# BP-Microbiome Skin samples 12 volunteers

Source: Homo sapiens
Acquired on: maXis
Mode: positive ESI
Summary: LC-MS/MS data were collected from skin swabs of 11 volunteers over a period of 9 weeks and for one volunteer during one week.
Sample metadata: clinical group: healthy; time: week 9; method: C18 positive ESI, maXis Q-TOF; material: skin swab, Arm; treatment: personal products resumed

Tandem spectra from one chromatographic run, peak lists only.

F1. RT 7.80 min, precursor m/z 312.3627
-----
105.0315;14
135.0399;6
144.9406;20
161.1062;20
184.8831;16
193.1971;12
237.0874;14
259.1741;28
260.8666;15
270.1270;2
270.2577;18
277.1675;11
302.9532;20
305.1995;18
310.3295;16
312.3639;100
-----

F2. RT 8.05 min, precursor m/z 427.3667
-----
96.0868;10
109.0605;9
109.1021;11
123.1119;10
132.1036;10
135.1191;12
136.1185;9
137.1302;10
146.1372;11
153.1033;23
161.1288;17
182.1174;12
189.1667;16
191.1765;10
199.1486;10
203.1845;11
218.2053;11
366.6940;10
367.3300;19
384.3566;16
425.3762;13
427.3664;100
-----

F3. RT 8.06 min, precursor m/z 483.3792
-----
76.0653;6
97.1001;7
111.1192;9
117.0943;7
135.0791;7
177.1141;7
189.1130;6
211.1355;6
227.1267;6
227.1686;6
247.1021;6
249.9634;7
265.1640;6
353.3149;6
415.7813;5
425.4067;6
439.3532;5
450.3340;6
480.3874;5
481.3631;20
481.4294;5
483.3807;100
-----

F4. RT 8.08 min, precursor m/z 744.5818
-----
89.0630;12
97.0989;11
119.0861;12
127.1471;16
132.9847;9
133.0876;17
134.0874;9
177.1228;9
221.1358;22
227.2405;11
265.1776;11
307.2273;10
456.9601;9
459.2705;10
503.3174;14
509.7988;12
513.8781;10
523.3623;11
633.8937;9
727.5568;18
728.5623;18
744.5829;100
-----

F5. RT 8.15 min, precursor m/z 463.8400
-----
81.0307;61
99.0855;50
102.1121;47
115.1115;76
117.0896;79
143.1106;50
158.1274;43
173.1531;91
175.1318;45
184.2132;46
185.0073;47
185.1376;53
191.1604;45
204.1575;44
214.1546;100
231.1939;50
243.1680;53
265.1961;44
331.2588;43
353.2634;52
365.2944;46
435.3621;45
-----

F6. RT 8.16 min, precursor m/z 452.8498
-----
85.0656;30
109.0979;31
111.1318;31
115.1135;49
117.0910;100
141.1601;32
171.0735;36
173.1528;77
175.1323;39
214.1577;41
225.1268;37
239.1843;38
246.9084;31
282.2708;36
284.2917;36
291.2183;36
292.2332;62
292.7228;31
305.2062;32
365.2070;31
365.2906;30
395.3099;32
-----

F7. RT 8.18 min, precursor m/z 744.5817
-----
82.1068;35
87.0424;41
90.9790;37
101.0982;32
133.0787;30
183.1436;31
198.8609;43
217.0399;42
227.1266;32
284.2581;30
353.2709;31
354.0261;36
360.2737;30
385.2287;30
397.2331;33
477.3118;31
625.3341;41
687.5621;31
709.1370;33
721.7173;41
734.0690;38
744.5837;100
-----

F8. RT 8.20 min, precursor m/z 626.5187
-----
87.0425;32
111.1150;30
117.0943;34
124.1190;31
133.0833;38
145.1415;29
169.2022;33
176.1338;28
191.1384;30
211.2538;42
258.2497;34
301.2723;38
303.8982;38
342.2424;28
373.1554;28
487.3531;36
609.4990;41
618.0684;41
623.7532;33
624.7574;31
624.9065;30
626.5138;100
-----

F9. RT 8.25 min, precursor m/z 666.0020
-----
81.0332;64
101.0974;61
115.0746;58
147.0977;59
169.0981;61
195.1250;72
215.1464;63
270.7078;100
271.2389;63
297.2811;77
328.7491;64
331.2142;61
360.2588;63
389.2483;76
427.3074;69
500.3813;60
505.3329;100
563.3696;67
610.6818;79
649.5046;66
651.3704;64
663.5066;63
-----

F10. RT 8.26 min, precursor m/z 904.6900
-----
87.0406;23
89.0552;23
117.0954;31
185.1237;44
218.1221;23
234.9982;26
245.1468;36
255.1414;28
347.2811;31
381.3218;25
395.2231;31
405.0850;28
405.9657;27
634.1943;23
641.1923;30
647.4190;25
715.3180;25
884.7838;23
900.6423;27
902.1583;28
902.6946;88
904.6877;100
-----

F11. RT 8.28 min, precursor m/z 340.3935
-----
145.0458;11
151.1492;11
175.1275;10
185.8980;10
193.1942;12
197.0457;7
225.0910;16
267.2365;11
298.8804;6
318.1878;10
323.1680;7
323.2574;10
323.3217;8
340.3945;100
-----

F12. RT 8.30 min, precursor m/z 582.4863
-----
89.0576;78
114.0999;42
130.1050;52
131.1092;45
133.0873;71
135.0998;45
163.1182;48
177.1086;100
180.9601;42
194.1264;43
195.1192;42
233.1852;82
240.9101;45
245.2274;43
284.2646;43
322.7927;51
329.2991;56
359.3307;54
395.3571;45
489.9633;42
565.4694;72
566.4810;58
-----

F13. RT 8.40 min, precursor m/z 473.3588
-----
115.1108;100
117.0942;88
128.1511;40
129.1477;62
133.0834;47
136.1161;45
153.0025;56
171.0174;50
173.1522;43
175.1296;65
177.1148;70
187.1387;48
212.9795;39
232.1999;38
233.1733;38
242.2235;40
247.1678;40
259.1548;55
381.3217;52
382.2189;50
436.3998;39
461.7663;41
-----

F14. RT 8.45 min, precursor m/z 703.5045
-----
102.0638;24
117.0922;39
124.0790;22
133.0837;56
141.1663;26
143.1152;32
169.1960;21
199.1298;23
221.1465;22
237.1114;22
253.2962;22
376.2180;22
386.3765;24
421.2465;21
530.6863;21
620.4067;22
643.4180;21
678.9562;24
694.9948;50
695.5025;46
700.4839;21
703.5020;100
-----

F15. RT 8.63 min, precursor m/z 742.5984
-----
115.0723;29
117.0877;34
133.0809;29
139.1501;40
209.1353;40
240.9841;30
250.2618;32
269.2418;30
281.2494;56
302.2748;32
316.3073;31
323.2105;31
369.2561;33
377.2445;31
389.2971;33
413.3239;39
417.3555;36
453.4352;35
483.3586;30
611.3983;30
740.5132;30
742.6066;100
-----

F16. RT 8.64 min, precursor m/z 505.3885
-----
89.0612;54
133.0861;71
144.0788;24
166.0869;16
177.1115;26
188.1052;19
243.1554;23
265.1615;18
320.1835;22
341.3415;20
362.2256;29
370.7341;19
371.2351;26
373.2207;36
373.7153;23
488.3613;32
489.3605;22
496.8771;100
496.9416;16
497.3710;96
499.3550;49
499.8513;61
-----

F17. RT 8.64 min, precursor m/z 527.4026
-----
89.0604;41
124.0791;31
144.0824;35
146.0938;35
177.1152;32
182.8987;39
188.1017;32
200.2001;34
268.2121;31
356.2961;41
381.4378;31
386.8223;33
392.7541;40
393.7381;33
395.2266;33
395.2661;31
395.7326;34
518.8936;50
519.3895;45
521.3787;49
521.8703;100
527.4023;69
-----

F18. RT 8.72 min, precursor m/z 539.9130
-----
81.0305;11
88.9858;12
101.0934;20
115.1120;81
116.1165;11
117.0908;53
173.1537;100
174.1537;14
175.1330;37
180.7999;12
185.1345;39
214.1539;28
231.1956;39
233.1749;59
243.1749;12
249.2087;17
251.1831;13
270.2140;11
289.2363;24
291.2159;18
307.2474;27
424.8207;14
-----

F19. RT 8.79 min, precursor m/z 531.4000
-----
115.0777;42
115.1124;68
117.0900;100
154.0962;34
175.1328;34
203.1618;44
227.1266;45
233.1751;34
233.2157;35
235.1810;35
240.9257;43
245.1280;36
250.8568;39
283.2602;44
292.9575;38
305.8525;38
366.7625;45
459.3089;35
463.3652;36
485.3673;47
489.2642;44
531.3997;46
-----

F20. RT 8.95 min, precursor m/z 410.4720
-----
90.9753;11
136.9734;8
156.1365;8
172.1221;12
175.1514;12
180.0977;7
193.2055;11
195.1251;9
205.1617;7
273.1118;7
282.7890;8
284.6877;7
327.2192;9
335.4003;8
349.0024;7
349.1955;13
363.3074;13
391.3088;8
391.3461;8
395.3578;8
408.3286;9
410.4713;100
-----

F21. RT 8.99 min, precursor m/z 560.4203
-----
109.1083;47
115.1130;82
117.0924;89
139.0472;52
157.1182;57
174.1529;55
175.1328;51
188.1028;68
214.1551;100
216.9200;53
245.8414;59
248.1189;48
291.2124;64
311.1495;47
341.2395;59
381.3296;48
446.3481;53
494.7189;55
505.3877;47
524.4138;63
528.5007;48
557.3792;50
-----

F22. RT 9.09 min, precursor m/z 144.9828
-----
103.9551;49
121.9660;100
121.9867;19
131.9643;12
144.9801;51
-----

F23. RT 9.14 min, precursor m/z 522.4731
-----
100.8645;47
115.0746;34
165.0919;33
188.1109;37
190.9038;32
197.2283;51
213.0463;31
244.1735;41
244.8356;33
252.8743;34
255.2652;48
283.1600;39
284.9021;32
291.2249;32
313.3107;41
371.3508;48
381.3196;46
497.8675;33
505.4433;100
505.5049;37
508.4579;33
514.2929;32
-----

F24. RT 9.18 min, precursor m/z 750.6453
-----
101.0603;13
109.0648;13
208.7794;12
227.1974;13
242.8965;12
255.2327;45
256.2330;12
269.2468;54
269.2815;12
270.2554;27
283.2607;76
284.2659;21
325.2802;12
414.7608;12
427.3199;12
467.6634;12
614.4313;12
649.0896;13
657.5089;14
714.4733;15
748.1837;12
750.6404;100
-----

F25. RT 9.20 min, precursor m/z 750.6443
-----
113.1317;13
126.8851;10
133.0995;13
141.1697;10
158.9611;11
166.0898;15
198.1413;11
205.1959;10
220.1734;12
227.2198;15
236.2373;11
255.2300;78
255.2893;11
256.2327;24
269.2505;28
269.3011;12
283.2632;45
305.2204;12
311.2899;10
406.9519;11
472.8452;10
750.6494;100
-----

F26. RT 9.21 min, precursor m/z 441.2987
-----
90.9753;19
99.0084;12
173.1393;8
207.0367;14
218.1663;16
226.9502;19
238.8999;13
264.9312;12
284.9728;16
298.8876;16
310.8376;11
315.8485;14
316.9695;19
330.8143;11
346.8665;11
351.2044;22
401.2679;12
415.7615;14
425.3908;12
439.1245;9
439.3770;100
441.3036;39
-----

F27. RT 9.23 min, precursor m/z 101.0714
-----
89.3219;100
94.5982;10
101.0706;95
-----

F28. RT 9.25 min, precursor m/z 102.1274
-----
101.0763;24
102.0771;24
102.1250;100
102.1420;39
-----

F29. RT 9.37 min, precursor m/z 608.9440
-----
101.0963;29
115.1115;100
117.0930;61
158.1201;31
173.1490;50
175.1291;32
233.1709;65
243.1807;41
272.1369;44
272.7078;40
299.2638;35
329.3227;31
336.2564;33
339.2815;32
357.2731;34
372.2387;34
426.3056;32
597.9472;37
599.4161;30
600.4182;32
606.9726;68
608.9521;70
-----

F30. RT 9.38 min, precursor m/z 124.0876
-----
123.0924;16
123.9607;17
124.0372;22
124.0870;100
-----

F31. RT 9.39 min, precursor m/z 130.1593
-----
111.0178;10
130.1590;100
-----

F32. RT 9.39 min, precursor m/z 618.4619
-----
94.1019;56
101.0983;46
115.0769;39
115.1119;100
117.0910;33
140.0712;31
147.1171;31
164.9236;44
173.1131;39
173.1529;100
175.1347;76
244.1676;33
247.2150;39
269.7189;35
291.2199;47
310.3063;32
337.3620;38
364.3001;31
492.9875;42
523.4268;32
542.3975;35
616.5018;38
-----

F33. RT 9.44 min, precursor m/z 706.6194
-----
95.0840;11
101.1002;10
117.1011;11
173.1495;12
195.1527;12
215.1661;12
241.2232;15
250.1615;13
255.2317;53
269.2447;54
270.2488;15
283.2628;88
284.2717;18
297.2695;17
325.9651;11
404.8848;14
404.9408;13
474.2982;11
696.0168;11
700.1451;11
703.5071;11
706.6118;100
-----

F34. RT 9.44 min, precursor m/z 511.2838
-----
90.9760;38
97.0225;56
107.9630;37
142.9399;100
153.1279;46
158.9659;38
174.9408;46
190.9021;40
198.8833;59
218.9225;36
226.9499;38
238.2579;38
238.9049;40
292.2162;40
296.8732;35
314.7997;38
363.7914;49
446.2302;35
466.7348;35
469.2722;40
469.3259;41
487.7527;38
-----

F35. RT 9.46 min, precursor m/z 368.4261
-----
80.9455;9
95.0840;7
120.9897;7
141.0657;8
142.1089;9
147.1170;9
184.8857;5
186.9186;4
215.1785;7
231.0503;6
233.0853;6
252.8792;9
255.1382;5
257.0884;9
257.2223;5
259.2485;7
300.8116;7
320.8601;8
339.1568;5
354.7897;8
366.1386;4
368.4274;100
-----

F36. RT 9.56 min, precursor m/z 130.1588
-----
96.2877;2
99.5119;18
108.5160;35
111.0187;16
119.9685;9
120.2278;6
130.1606;100
-----

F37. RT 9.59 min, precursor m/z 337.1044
-----
107.9651;47
133.0903;43
168.0682;31
179.1119;43
184.8912;35
226.9560;22
267.0970;33
269.0107;24
286.1115;38
316.7429;5
335.1672;32
335.3601;32
337.1031;100
-----

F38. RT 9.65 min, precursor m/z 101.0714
-----
89.0064;30
101.0714;100
-----

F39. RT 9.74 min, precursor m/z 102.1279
-----
91.1289;14
102.1290;100
-----

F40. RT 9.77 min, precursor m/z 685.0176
-----
115.1118;47
117.0913;43
173.1524;100
175.1319;24
214.1533;31
223.0573;20
226.9548;18
231.1950;20
234.1782;17
243.1743;22
255.1564;26
261.2039;29
269.7195;52
270.8332;18
272.1936;24
289.2389;19
299.2426;24
301.2152;23
312.9510;17
405.3113;21
681.5514;23
682.5648;19
-----

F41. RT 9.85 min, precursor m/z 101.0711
-----
85.3704;31
101.0713;100
-----

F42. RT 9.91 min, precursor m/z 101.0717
-----
77.5112;29
101.0720;100
-----

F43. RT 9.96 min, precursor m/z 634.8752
-----
90.9772;39
140.0665;30
158.9740;38
175.1541;59
193.0426;30
213.9092;43
216.9225;40
226.9495;100
228.9552;43
231.0626;60
281.8973;32
299.0458;42
346.8704;40
362.9257;92
430.9137;82
432.8445;30
457.3180;53
488.0389;35
534.3625;51
540.7645;30
552.7430;33
632.3591;33
-----

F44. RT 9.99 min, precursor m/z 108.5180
-----
76.9992;10
78.0108;8
86.0081;24
87.0028;100
89.9631;9
90.9490;32
95.0140;14
95.0297;11
96.0095;63
97.0111;47
98.0128;57
99.0116;13
105.0139;20
-----

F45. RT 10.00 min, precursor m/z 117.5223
-----
83.8962;49
96.0109;15
99.9482;81
100.0217;35
100.0715;61
113.9620;100
114.9655;58
115.9635;65
-----
